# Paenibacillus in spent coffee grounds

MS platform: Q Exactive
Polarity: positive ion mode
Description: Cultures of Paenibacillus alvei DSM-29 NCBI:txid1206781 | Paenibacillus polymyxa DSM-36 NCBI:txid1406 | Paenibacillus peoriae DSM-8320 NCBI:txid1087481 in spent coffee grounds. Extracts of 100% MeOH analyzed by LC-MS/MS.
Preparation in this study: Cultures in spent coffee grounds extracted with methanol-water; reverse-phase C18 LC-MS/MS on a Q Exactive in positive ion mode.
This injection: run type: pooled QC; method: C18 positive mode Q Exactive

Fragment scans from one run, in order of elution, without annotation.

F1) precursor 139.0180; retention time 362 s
56.965 100
97.991 10
111.092 4
113.964 4
98.096 3
116.002 2

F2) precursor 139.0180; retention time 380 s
56.965 100
97.991 11
113.964 3
98.097 3
116.002 3
111.092 2
115.970 2
72.937 2

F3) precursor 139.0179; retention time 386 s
56.965 100
97.991 10
113.964 5
111.092 3
98.096 3
97.065 2
116.002 2
115.970 2

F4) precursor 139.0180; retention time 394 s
56.965 100
97.992 9
111.092 4
113.964 4
98.097 4
97.065 2

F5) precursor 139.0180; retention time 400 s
56.965 100
97.992 9
97.065 6
111.092 4
98.097 4
113.964 3
116.002 2

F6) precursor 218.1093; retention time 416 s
218.109 100
203.086 22
176.972 2
194.943 1
128.951 1
202.076 1
149.013 1
153.938 1
177.007 1
91.871 1

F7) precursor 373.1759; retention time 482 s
300.087 100
282.076 20
328.119 19

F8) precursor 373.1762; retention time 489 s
300.087 100
282.076 23
328.118 20

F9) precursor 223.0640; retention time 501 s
223.064 100
199.997 23
176.981 23
149.024 16
209.012 12
181.986 10
197.065 10
112.967 9
116.101 8
73.029 8

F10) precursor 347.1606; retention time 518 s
274.071 100
256.061 56
302.103 11

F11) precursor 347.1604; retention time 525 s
274.071 100
256.061 69
302.103 13

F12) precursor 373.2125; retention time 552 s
74.097 100
268.097 54
286.107 17
300.123 10

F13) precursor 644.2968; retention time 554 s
268.097 100
300.123 46
286.108 28

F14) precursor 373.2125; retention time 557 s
74.097 100
268.097 58
286.108 20
300.123 15

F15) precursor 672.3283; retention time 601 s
268.097 100
314.139 39
286.108 27

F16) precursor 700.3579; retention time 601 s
268.097 100
74.097 83
314.139 57
286.107 24
91.887 5
294.851 4
472.246 4
577.936 4
281.158 3
83.989 3

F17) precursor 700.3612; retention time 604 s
268.097 100
74.097 79
314.139 63
286.108 30
688.868 3
491.340 3
194.936 3
318.355 3
207.762 3
81.048 2

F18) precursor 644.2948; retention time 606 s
268.097 100
314.139 36
286.108 30
268.068 4

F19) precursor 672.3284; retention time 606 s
268.097 100
314.139 37
286.108 22

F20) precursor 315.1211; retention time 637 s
149.060 100
269.100 18
105.034 14
287.110 6
268.097 3

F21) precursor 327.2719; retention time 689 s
95.016 100
77.006 34
327.272 34
118.032 9
81.070 5
98.984 4
97.101 4
69.070 3
113.027 3
309.260 3

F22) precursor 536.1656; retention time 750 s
299.062 100
149.045 43
167.055 34
281.051 29
91.057 23
73.047 22
344.977 14
239.095 13
415.037 9
283.031 8

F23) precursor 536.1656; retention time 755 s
299.062 100
149.045 39
167.056 36
281.051 30
73.047 20
91.057 17
344.977 11
239.095 9
221.085 7
223.064 7

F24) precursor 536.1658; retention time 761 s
299.062 100
149.045 31
167.056 31
281.051 27
91.057 14
73.047 13
344.977 11
239.095 9
415.037 9
359.029 7

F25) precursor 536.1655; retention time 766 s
299.062 100
149.045 28
281.051 28
167.056 26
91.058 18
73.047 13
239.095 11
344.979 9
221.086 9
415.041 8

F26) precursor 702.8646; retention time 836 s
226.952 100
158.964 58
90.977 57
362.924 7
226.929 4
510.882 3
294.942 3
70.047 3
91.110 3
77.957 3

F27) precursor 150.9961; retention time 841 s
87.004 100
113.964 73
77.999 29
128.019 18
131.974 17
98.014 17
110.020 16
112.967 12
100.024 8
110.009 6

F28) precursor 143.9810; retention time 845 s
79.018 100
70.013 54
88.023 26
56.965 15
91.028 14
80.016 9
120.965 8
61.008 6
71.011 5
82.023 4

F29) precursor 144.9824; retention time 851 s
121.966 100
103.956 30
81.015 25
62.930 18
100.112 12
122.019 12
72.009 11
144.982 9
90.020 7
60.958 2

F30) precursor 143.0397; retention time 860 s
79.018 100
70.013 61
88.023 19
56.965 9
61.008 8
120.024 3
114.115 2
100.112 2

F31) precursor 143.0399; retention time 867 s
79.018 100
70.013 59
88.023 22
56.965 9
61.008 6
120.024 5
114.115 5
100.112 3
